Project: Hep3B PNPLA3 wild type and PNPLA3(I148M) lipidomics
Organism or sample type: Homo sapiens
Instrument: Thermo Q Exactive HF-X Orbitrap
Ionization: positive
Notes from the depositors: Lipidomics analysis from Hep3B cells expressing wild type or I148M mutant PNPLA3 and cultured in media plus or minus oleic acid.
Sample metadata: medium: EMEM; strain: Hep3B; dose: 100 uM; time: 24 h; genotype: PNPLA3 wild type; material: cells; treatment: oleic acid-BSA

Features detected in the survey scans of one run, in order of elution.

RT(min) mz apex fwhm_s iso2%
21.52 998.9053 2.2e6 12 -
21.52 1595.4623 1.5e6 4 -
21.52 512.3002 1.2e6 12 -
21.52 727.6394 8.8e5 5 -
21.53 979.8085 7.0e6 5 29
21.53 1926.7468 5.6e6 4 -
21.53 1000.9246 4.8e6 5 20
21.53 950.2595 4.5e6 5 -
21.53 1905.6854 4.1e6 4 -
21.53 999.9089 3.2e6 6 -
21.53 951.2486 3.0e6 5 -
21.53 1925.7384 2.9e6 5 -
21.53 959.7346 2.3e6 5 -
21.53 239.7149 2.3e6 5 -
21.53 239.7223 2.1e6 5 -
21.53 959.4175 1.7e6 5 -
21.53 239.9660 1.4e6 7 -
21.53 958.3143 1.3e6 5 -
21.53 1712.5265 1.3e6 4 -
21.53 211.1882 1.2e6 4 -
21.53 686.6579 8.6e5 11 -
21.55 214.4528 2.5e6 11 -
21.55 684.6108 2.4e6 28 -
21.55 941.8547 1.8e6 5 -
21.55 614.4833 1.6e6 43 -
21.55 658.5092 1.4e6 28 -
21.55 239.9730 1.3e6 5 -
21.55 302.7908 1.2e6 11 -
21.55 679.6341 8.3e5 18 -
21.56 1659.4929 7.2e6 3 53
21.56 214.4551 3.4e6 11 -
21.56 942.2633 2.2e6 6 -
21.56 496.4204 1.2e6 28 -
21.56 208.2977 1.1e6 3 -
21.56 208.1865 9.4e5 3 -
21.56 408.3683 7.9e5 7 -
21.58 577.5187 7.8e6 9 -
21.58 941.2440 3.1e6 7 -
21.58 933.3805 1.8e6 6 -
21.58 1878.6746 1.8e6 4 -
21.58 915.8365 1.6e6 7 -
21.58 233.2114 1.4e6 7 -
21.58 233.4623 1.2e6 5 -
21.58 703.6539 1.1e6 26 -
21.58 644.4940 1.1e6 69 -
21.59 953.7928 7.5e6 6 27
21.59 770.6809 5.7e6 5 -
21.59 975.9127 3.5e6 6 -
21.59 1852.6523 2.4e6 4 81
21.59 658.5955 1.5e6 32 -
21.59 549.4873 1.3e6 4 -
21.59 233.2181 1.2e6 6 -
21.59 717.6125 1.2e6 19 -
21.59 575.5030 1.1e6 6 -
21.59 205.4072 1.1e6 4 -
21.59 205.2957 8.8e5 4 -
21.61 687.6304 3.5e6 23 -
21.61 924.5930 3.3e6 7 -
21.61 925.5829 1.9e6 8 -
21.62 956.8635 4.7e6 5 -
21.62 967.8794 1.7e6 41 -
21.62 701.5824 9.8e5 10 -
21.64 898.9121 3.0e6 4 -
21.64 914.8877 2.9e6 4 -
21.64 1827.6370 2.0e6 4 -
21.64 226.9646 8.0e5 4 -
21.64 226.9585 7.9e5 4 -
21.64 211.1327 5.8e5 6 -
21.65 927.7764 6.9e6 5 18
21.65 964.8801 2.2e6 4 -
21.65 949.8940 2.0e6 6 -
21.65 1800.6249 1.4e6 4 -
21.65 282.2788 1.2e6 28 -
21.65 226.7076 1.1e6 6 -
21.65 226.7140 9.4e5 4 -
21.65 850.7839 7.9e5 5 -
21.65 615.4875 6.9e5 5 -
21.65 452.3942 6.3e5 5 -
21.65 290.2687 6.1e5 7 -
21.67 1769.6492 5.4e6 4 84
21.67 556.4416 1.0e6 204 -
21.67 271.1512 9.1e5 4 -
21.67 546.2845 8.6e5 7 -
21.67 713.6557 8.2e5 5 -
21.68 901.7623 3.3e6 4 -
21.68 937.8669 2.3e6 5 -
21.68 1023.9168 1.5e6 5 -
21.68 878.8129 1.0e6 4 -
21.70 1539.4808 4.0e6 3 -
21.70 759.6725 2.0e6 227 -
21.70 551.5031 1.6e6 4 -
21.70 1022.9100 1.4e6 5 -
21.70 537.5351 9.2e5 6 -
21.70 313.1433 9.1e5 5 -
21.70 468.3895 7.5e5 27 -
21.70 420.3181 7.0e5 4 -
21.70 732.5475 6.9e5 5 -
21.71 1992.9751 6.2e6 3 -
21.71 1338.2752 4.3e6 4 -
21.71 663.6073 3.0e6 4 -
21.71 1316.2952 3.0e6 4 -
21.71 680.6336 2.8e6 4 -
21.71 1331.2280 2.8e6 6 -
21.71 383.3671 2.4e6 5 -
21.71 758.6809 2.1e6 5 -
21.71 1353.2979 1.9e6 7 -
21.73 1301.2662 1.5e6 4 -
21.73 1028.9160 8.6e5 17 -
21.74 1309.2511 6.8e6 5 60
21.74 371.4345 6.3e6 4 -
21.74 367.2854 6.0e6 4 -
21.74 674.6709 4.6e6 6 -
21.74 746.6576 3.5e6 14 -
21.74 1982.9197 2.7e6 4 -
21.74 368.2799 1.7e6 6 -
21.74 372.4466 1.6e6 6 -
21.74 249.2575 1.3e6 6 -
21.74 600.4677 1.2e6 12 -
21.74 681.4833 8.8e5 21 -
21.76 273.2574 7.8e6 6 -
21.76 229.1949 7.1e6 6 -
21.76 247.2418 6.8e6 6 -
21.76 201.1637 5.7e6 6 -
21.76 651.6069 4.2e6 5 -
21.76 217.1950 3.8e6 6 26
21.76 299.2731 3.1e6 6 -
21.76 285.2574 3.0e6 6 -
21.76 245.2262 2.9e6 6 -
21.76 205.1949 2.6e6 5 -
21.76 221.2262 2.4e6 6 -
21.76 327.3043 2.3e6 6 -
21.76 255.2105 2.2e6 6 -
21.76 219.7603 2.0e6 6 -
21.76 386.3775 2.0e6 6 -
21.76 235.2418 1.9e6 6 -
21.76 219.8721 1.4e6 5 -
21.76 271.2417 1.4e6 6 -
21.76 219.6492 1.3e6 4 -
21.76 674.5920 1.1e6 8 -
21.76 231.2106 1.1e6 7 -
21.77 233.2263 5.9e6 6 -
21.77 203.1794 5.7e6 6 -
21.77 313.2886 4.6e6 6 -
21.77 219.2106 4.4e6 6 -
21.77 261.2575 4.0e6 6 -
21.77 218.9776 3.0e6 5 -
21.77 219.0892 2.5e6 5 -
21.77 214.4579 2.2e6 8 -
21.77 207.2105 1.5e6 6 -
21.77 1354.3009 1.3e6 8 -
21.77 219.0957 1.2e6 5 -
21.77 737.6953 1.1e6 6 -
21.77 1005.8575 1.1e6 27 -
21.77 219.7667 9.7e5 5 -
21.77 739.7032 8.1e5 31 -
21.79 218.8663 2.2e6 5 -
21.79 241.1948 1.4e6 8 -
21.79 218.9842 1.3e6 5 -
21.79 1305.3402 1.1e6 6 -
21.79 329.8031 1.0e6 5 -
21.79 330.0540 1.0e6 4 -
21.79 1060.9254 8.8e5 10 -
21.79 403.2324 8.5e5 23 -
21.79 367.3350 7.2e5 11 -
21.80 1324.1808 3.7e6 5 -
21.80 1975.7881 2.6e6 4 -
21.80 724.6604 9.4e5 7 -
21.82 673.5882 2.8e6 8 -
21.82 338.3414 1.4e6 223 -
21.82 273.1846 1.2e6 16 -
21.82 1006.8588 7.9e5 6 -
21.82 951.8352 6.5e5 4 -
21.83 1943.8193 7.6e6 4 105
21.83 1062.9415 7.0e6 4 33
21.83 663.4534 4.8e6 29 -
21.83 998.9106 4.3e6 5 -
21.83 1333.2477 2.6e6 4 -
21.83 313.1432 1.2e6 193 -
21.83 930.8479 7.2e5 28 -
21.83 878.8141 6.4e5 4 -
21.83 371.3154 6.3e5 5 -
21.85 1300.2622 5.0e6 4 39
21.85 724.6045 2.8e6 86 -
21.85 680.4801 1.8e6 49 -
21.85 1926.8598 1.5e6 3 -
21.85 1958.8355 1.2e6 3 -
21.85 723.5115 1.2e6 19 -
21.85 1027.9114 1.1e6 14 -
21.85 1397.2809 1.0e6 4 -
21.85 496.4207 8.1e5 194 -
21.85 925.8192 7.8e5 5 -
21.85 891.8566 5.8e5 5 -
21.85 591.5700 5.5e5 4 -
21.85 226.9512 5.5e5 5 -
21.86 399.2502 5.7e5 22 -
21.88 1931.8175 5.0e6 4 95
21.88 1272.1544 3.5e6 5 37
21.88 1896.7451 3.3e6 4 -
21.88 301.2886 2.6e6 4 -
21.88 729.6591 2.5e6 209 -
21.88 683.6554 2.2e6 20 -
21.88 725.6877 2.1e6 65 -
21.88 210.3060 2.1e6 4 -
21.88 1290.2083 1.6e6 4 -
21.88 864.8383 1.5e6 7 -
21.88 210.4175 1.5e6 4 -
21.88 210.1945 1.4e6 4 -
21.88 1033.9674 1.1e6 4 -
21.88 420.3185 1.0e6 18 -
21.88 210.3121 8.9e5 4 -
21.88 1025.9301 7.2e5 5 -
21.88 408.3683 7.0e5 4 -
21.88 527.4348 5.4e5 7 -
21.89 1036.9250 7.7e6 8 -
21.89 751.6358 4.6e6 4 -
21.89 1034.9109 4.3e6 6 -
21.89 1017.8819 1.6e6 4 -
21.89 1411.2982 1.1e6 4 -
21.89 452.3944 8.1e5 90 -
21.91 1475.3299 2.1e6 3 -
21.91 1613.5063 1.1e6 6 -
21.92 977.9060 3.0e6 5 -
21.92 996.0421 3.0e6 5 -
21.92 1716.5586 2.9e6 4 -
21.92 1008.8965 2.1e6 4 -
21.92 969.8868 1.8e6 7 -
21.92 246.7304 1.4e6 4 -
21.92 246.9736 1.0e6 5 -
21.92 979.8897 9.8e5 4 -
21.92 631.5664 9.0e5 6 -
21.92 302.7928 6.0e5 17 -
21.94 1007.8403 7.6e6 5 26
21.94 603.5339 6.8e6 5 15
21.94 1028.9585 3.4e6 5 -
21.94 978.9000 3.0e6 5 -
21.94 1027.9383 2.4e6 4 -
21.94 668.6166 2.3e6 186 -
21.94 246.7225 1.6e6 5 -
21.94 1935.7306 1.2e6 4 -
21.94 246.9810 7.7e5 7 -
21.94 1690.5467 6.7e5 8 -
21.94 672.5253 6.2e5 191 -
21.94 424.3631 5.6e5 24 -
21.94 699.6370 5.2e5 20 -
21.95 577.5184 5.2e6 5 -
21.95 969.6610 2.3e6 6 -
21.95 952.2426 2.2e6 6 -
21.95 1933.7876 2.0e6 3 -
21.95 970.6799 1.6e6 8 -
21.95 282.2790 1.6e6 189 -
21.95 384.3255 1.4e6 30 -
21.95 659.5983 1.1e6 10 -
21.95 732.5485 6.9e5 191 -
21.97 661.6124 7.1e6 9 -
21.97 1903.7567 7.0e6 4 83
21.97 657.5927 3.3e6 195 -
21.97 666.6014 2.0e6 191 -
21.97 666.6582 1.9e6 191 -
21.97 1909.7149 1.2e6 4 -
21.97 717.6128 1.0e6 21 -
21.97 240.2191 9.8e5 7 -
21.97 639.5820 8.7e5 186 -
21.97 240.4767 8.5e5 5 -
21.97 240.4701 8.4e5 6 -
21.97 240.2260 7.5e5 6 -
21.97 686.6542 7.2e5 28 -
21.97 290.2688 6.6e5 191 -
21.98 981.8235 5.2e6 7 24
21.98 371.3681 2.0e6 4 -
21.98 1335.2643 2.0e6 4 -
21.98 352.2456 7.8e5 190 -
21.98 1349.2697 5.1e5 4 -
22.00 1321.2489 2.8e6 5 84
22.00 1877.7441 2.1e6 6 79
22.00 1296.2357 1.4e6 4 -
22.00 1626.5168 9.4e5 4 -
22.00 1600.5011 8.6e5 5 -
22.00 204.0977 7.5e5 9 -
22.00 231.0932 7.1e5 28 -
22.01 682.6536 7.3e6 192 -
22.01 633.5813 1.2e6 4 -
22.01 1347.2642 1.2e6 5 -
22.01 719.6491 1.1e6 186 -
22.01 713.6544 1.0e6 40 -
22.01 512.3007 8.4e5 191 -
22.01 1411.2965 8.0e5 4 -
22.01 571.4607 6.7e5 58 -
22.01 999.9148 6.2e5 6 -
22.01 905.8331 5.3e5 51 -
22.01 685.6587 5.3e5 5 -
22.01 527.4347 5.0e5 22 -
22.03 658.5100 1.2e6 193 -
22.03 777.6519 1.0e6 4 -
22.03 537.5352 9.4e5 191 -
22.03 371.3571 8.7e5 4 -
22.03 1018.8789 8.5e5 4 -
22.03 1027.9143 7.6e5 4 -
22.03 1068.9542 5.9e5 7 -
22.04 1715.5611 7.7e5 4 -
22.04 1006.8620 6.8e5 4 -
22.04 743.6778 6.3e5 106 -
22.04 1689.5404 5.5e5 4 -
22.06 955.8086 2.5e6 8 -
22.06 991.9131 2.4e6 7 39
22.06 313.3211 2.0e6 229 -
22.06 702.5383 1.0e6 191 -
22.06 916.8689 6.0e5 7 -
22.07 760.5836 1.2e6 192 -
22.07 669.6256 9.5e5 106 -
22.07 1851.7260 8.5e5 5 98
22.07 760.6949 8.1e5 12 -
22.07 943.2944 7.3e5 6 -
22.07 926.5768 6.9e5 6 -
22.07 803.6677 5.2e5 4 -
22.09 1038.9409 5.2e6 8 -
22.09 1064.9574 3.5e6 9 32
22.09 635.5972 2.7e6 6 -
22.09 607.5658 1.3e6 6 -
22.09 546.2850 8.0e5 188 -
22.09 575.5033 7.3e5 9 -
22.09 930.7967 6.7e5 5 -
22.09 734.6801 5.6e5 4 -
22.09 1050.9419 5.6e5 8 -
22.09 1048.9256 5.4e5 4 -
22.10 913.8192 3.6e6 5 23
22.10 512.4157 8.6e5 192 -
22.10 549.4871 8.0e5 6 -
22.10 1025.9295 7.0e5 15 -
22.10 579.5334 5.9e5 10 -
22.10 890.8538 5.7e5 5 -
22.12 1005.8840 3.2e6 4 22
22.12 1027.9435 2.4e6 6 -
22.12 1056.9524 1.2e6 5 43
22.12 786.6007 8.1e5 14 -
22.13 1295.2340 1.6e6 4 52
22.13 1021.8568 9.3e5 5 31
22.16 979.8663 3.1e6 7 27
22.16 1030.9363 1.5e6 6 28
22.16 1361.2806 9.0e5 4 -
22.16 995.8401 7.5e5 7 37
22.16 637.6237 6.7e5 192 -
22.17 1026.9424 1.4e6 12 -
22.17 1428.3308 6.5e5 4 -
22.19 953.8507 1.0e6 10 -
22.19 675.6277 6.9e5 9 -
22.21 1090.9735 2.4e6 6 36
22.21 968.8854 1.4e6 54 -
22.21 1024.9266 8.4e5 13 -
22.24 565.5664 1.0e6 191 -
22.24 998.9108 5.4e5 4 -
22.25 419.3154 3.3e6 125 -
22.25 1349.2806 2.9e6 5 43
22.25 918.8843 2.4e6 7 20
22.25 243.2108 2.2e6 5 -
22.25 215.1794 1.3e6 5 -
22.25 752.6911 1.2e6 5 -
22.25 273.1847 9.9e5 17 -
22.25 256.2633 9.3e5 180 -
22.25 203.1794 7.9e5 4 -
22.25 942.8848 7.6e5 5 -
22.25 371.4344 7.6e5 5 -
22.25 217.1950 7.4e5 5 -
22.25 219.2106 7.3e5 4 -
22.25 273.2573 7.1e5 4 -
22.25 367.2855 6.9e5 5 -
22.25 285.2423 6.5e5 177 -
22.25 201.1637 6.4e5 4 -
22.25 1396.2265 5.9e5 4 52
22.25 371.3153 5.5e5 32 -
22.25 380.3369 5.1e5 25 -
22.27 745.6563 7.6e6 205 13
22.27 1380.2473 3.6e6 6 54
22.27 1047.9826 3.3e6 5 41
22.27 723.6783 2.1e6 5 -
22.27 1358.2724 1.9e6 5 48
22.27 257.2263 1.8e6 5 -
22.27 391.2837 1.3e6 27 -
22.27 287.2732 1.3e6 5 -
22.27 259.2419 1.1e6 5 -
22.27 679.6357 9.5e5 14 -
22.27 247.2418 9.2e5 5 -
22.27 233.2262 8.3e5 5 -
22.27 1005.8576 8.2e5 23 -
22.27 229.1950 7.3e5 5 -
22.27 1028.9135 6.0e5 11 -
22.27 743.6405 5.8e5 44 -
22.28 892.8682 5.5e6 5 25
22.28 1402.3146 2.5e6 8 35
22.28 1401.3116 1.8e6 8 -
22.28 722.6811 1.7e6 5 -
22.28 619.6018 1.4e6 6 25
22.28 433.3307 5.3e5 11 -
22.28 631.5656 5.1e5 4 -
22.30 922.8789 5.9e6 5 17
22.30 748.6962 3.8e6 5 -
22.30 1693.5748 2.4e6 5 63
22.30 593.5867 1.0e6 5 -
22.30 214.4565 8.8e5 5 -
22.30 1006.5441 6.9e5 5 -
22.30 253.9816 5.0e5 5 -
